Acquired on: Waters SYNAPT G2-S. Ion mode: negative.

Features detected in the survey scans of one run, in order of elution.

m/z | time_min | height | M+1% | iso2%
365.884 | 10.44 | 1.1e2 | - | -
507.967 | 10.46 | 7.9e1 | - | -
631.183 | 10.48 | 1.6e2 | - | -
310.932 | 10.48 | 1.2e2 | - | -
178.948 | 10.50 | 1.3e2 | - | -
228.982 | 10.53 | 1.5e2 | - | -
184.098 | 10.53 | 7.8e1 | - | -
378.917 | 10.55 | 1.7e2 | - | -
206.972 | 10.55 | 1.6e2 | - | -
631.193 | 10.55 | 1.1e2 | - | -
291.884 | 10.57 | 9.7e1 | - | -
190.928 | 10.62 | 1.2e2 | - | -
151.013 | 10.65 | 2.4e2 | - | -
204.967 | 10.65 | 1.8e2 | - | -
313.061 | 10.65 | 9.7e1 | - | -
164.928 | 10.66 | 9.9e1 | - | -
228.979 | 10.68 | 1.5e2 | - | -
631.185 | 10.68 | 1.4e2 | - | -
224.067 | 10.70 | 1.4e2 | - | -
148.052 | 10.70 | 8.6e1 | - | -
401.036 | 10.72 | 2.0e2 | - | -
106.040 | 10.72 | 1.2e2 | - | -
218.997 | 10.73 | 1.9e2 | - | -
130.040 | 10.75 | 1.6e2 | - | -
439.846 | 10.83 | 2.3e2 | - | -
451.553 | 10.90 | 2.3e2 | - | -
455.696 | 10.95 | 2.2e2 | - | -
235.926 | 10.97 | 2.4e2 | - | -
451.921 | 11.01 | 1.9e2 | - | -
450.422 | 11.03 | 2.0e2 | - | -
440.362 | 11.03 | 1.6e2 | - | -
438.696 | 11.06 | 2.2e2 | - | -
450.726 | 11.06 | 1.8e2 | - | -
437.934 | 11.06 | 1.6e2 | - | -
439.175 | 11.08 | 1.5e2 | - | -
438.960 | 11.12 | 1.6e2 | - | -
239.903 | 11.15 | 1.9e2 | - | -
102.970 | 11.17 | 1.5e2 | - | -
479.964 | 11.20 | 1.8e2 | - | -
412.983 | 11.32 | 1.3e2 | - | -
215.129 | 11.35 | 2.2e2 | - | -
242.943 | 11.38 | 2.2e2 | - | -
310.931 | 11.40 | 1.2e2 | - | -
266.151 | 11.41 | 2.1e2 | - | -
209.079 | 11.41 | 1.5e2 | - | -
180.972 | 11.43 | 1.7e2 | - | -
450.320 | 11.45 | 1.7e2 | - | -
469.156 | 11.58 | 9.7e1 | - | -
124.050 | 11.61 | 1.1e2 | - | -
401.001 | 11.61 | 1.1e2 | - | -
235.924 | 11.63 | 1.5e2 | - | -
213.016 | 11.66 | 2.0e2 | - | -
311.168 | 11.66 | 1.4e2 | - | -
120.057 | 11.70 | 1.5e2 | - | -
791.392 | 11.70 | 1.3e2 | - | -
242.944 | 11.72 | 1.6e2 | - | -
249.086 | 11.74 | 1.3e2 | - | -
172.098 | 11.74 | 1.2e2 | - | -
248.959 | 11.76 | 1.4e2 | - | -
180.974 | 11.76 | 1.1e2 | - | -
106.041 | 11.78 | 1.3e2 | - | -
321.035 | 11.80 | 1.1e2 | - | -
326.187 | 11.81 | 1.9e2 | - | -
200.498 | 11.81 | 1.5e2 | - | -
373.162 | 11.81 | 9.5e1 | - | -
594.241 | 11.85 | 2.2e2 | - | -
412.983 | 11.86 | 1.5e2 | - | -
297.153 | 11.88 | 1.8e2 | - | -
313.061 | 11.88 | 1.2e2 | - | -
521.156 | 11.88 | 9.1e1 | - | -
301.160 | 11.90 | 1.1e2 | - | -
182.949 | 11.94 | 1.3e2 | - | -
109.040 | 11.96 | 1.1e2 | - | -
249.083 | 11.98 | 1.4e2 | - | -
147.067 | 12.00 | 1.3e2 | - | -
178.051 | 12.01 | 2.2e2 | - | -
422.982 | 12.01 | 1.7e2 | - | -
134.035 | 12.01 | 1.6e2 | - | -
168.003 | 12.01 | 1.4e2 | - | -
120.056 | 12.01 | 1.4e2 | - | -
248.959 | 12.01 | 9.9e1 | - | -
485.284 | 12.05 | 1.2e2 | - | -
267.152 | 12.06 | 7.7e1 | - | -
212.983 | 12.08 | 1.0e2 | - | -
224.067 | 12.11 | 1.9e2 | - | -
401.002 | 12.11 | 1.3e2 | - | -
200.996 | 12.11 | 9.3e1 | - | -
449.142 | 12.13 | 1.6e2 | - | -
594.243 | 12.13 | 1.3e2 | - | -
333.136 | 12.13 | 8.5e1 | - | -
279.166 | 12.13 | 8.3e1 | - | -
253.217 | 12.14 | 2.3e2 | - | -
296.617 | 12.14 | 2.3e2 | - | -
441.256 | 12.14 | 1.5e2 | - | -
301.157 | 12.14 | 1.3e2 | - | -
131.037 | 12.18 | 1.3e2 | - | -
100.933 | 12.18 | 9.9e1 | - | -
323.188 | 12.20 | 1.2e2 | - | -
412.981 | 12.21 | 1.3e2 | - | -
344.152 | 12.26 | 2.1e2 | - | -
